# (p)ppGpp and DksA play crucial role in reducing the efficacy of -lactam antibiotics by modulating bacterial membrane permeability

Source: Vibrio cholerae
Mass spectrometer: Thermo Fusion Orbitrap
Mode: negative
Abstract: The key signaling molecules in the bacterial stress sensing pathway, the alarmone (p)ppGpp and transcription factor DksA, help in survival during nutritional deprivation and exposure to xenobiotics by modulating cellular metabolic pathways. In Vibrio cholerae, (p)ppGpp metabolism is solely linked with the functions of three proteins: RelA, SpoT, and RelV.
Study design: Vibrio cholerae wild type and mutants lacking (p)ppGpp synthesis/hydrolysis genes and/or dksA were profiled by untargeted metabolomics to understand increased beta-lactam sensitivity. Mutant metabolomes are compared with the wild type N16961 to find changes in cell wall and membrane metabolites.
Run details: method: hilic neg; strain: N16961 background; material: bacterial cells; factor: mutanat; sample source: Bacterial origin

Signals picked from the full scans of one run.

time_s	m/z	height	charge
1211	394.7946	5.8e3	-
1211	227.9829	5.2e3	-
1211	88.0038	4.7e3	-
1213	370.8150	1.6e4	-
1213	396.8388	7.2e3	-
1213	524.7715	6.9e3	-
1213	558.6909	5.8e3	-
1213	354.8412	4.8e3	-
1213	568.7670	4.8e3	-
1215	160.9493	2.3e4	-
1215	372.8127	1.1e4	-
1215	348.7863	8.4e3	-
1215	484.7011	8.1e3	-
1215	298.8618	6.9e3	-
1215	336.8177	6.2e3	-
1215	94.0296	4.3e3	-
1217	270.8588	4.4e4	-
1217	346.2965	9.5e3	-
1217	142.9960	7.7e3	-
1217	468.7270	6.9e3	-
1217	108.0211	6.5e3	-
1218	134.9255	3.1e4	-
1218	334.8384	2.5e4	-
1218	159.9652	2.0e4	-
1218	220.8873	1.4e4	-
1218	336.8365	7.6e3	-
1218	296.8175	4.3e3	-
1220	116.9594	1.5e4	-
1220	408.7710	1.3e4	-
1220	238.8594	1.1e4	-
1220	490.7742	8.6e3	-
1220	434.8135	4.6e3	-
1222	236.8613	4.1e4	-
1222	426.8007	6.3e3	-
1222	520.6957	5.9e3	-
1222	564.7068	5.5e3	-
1222	435.2697	4.9e3	-
1222	556.6363	4.9e3	-
1222	604.7251	4.7e3	-
1222	508.7275	4.7e3	-
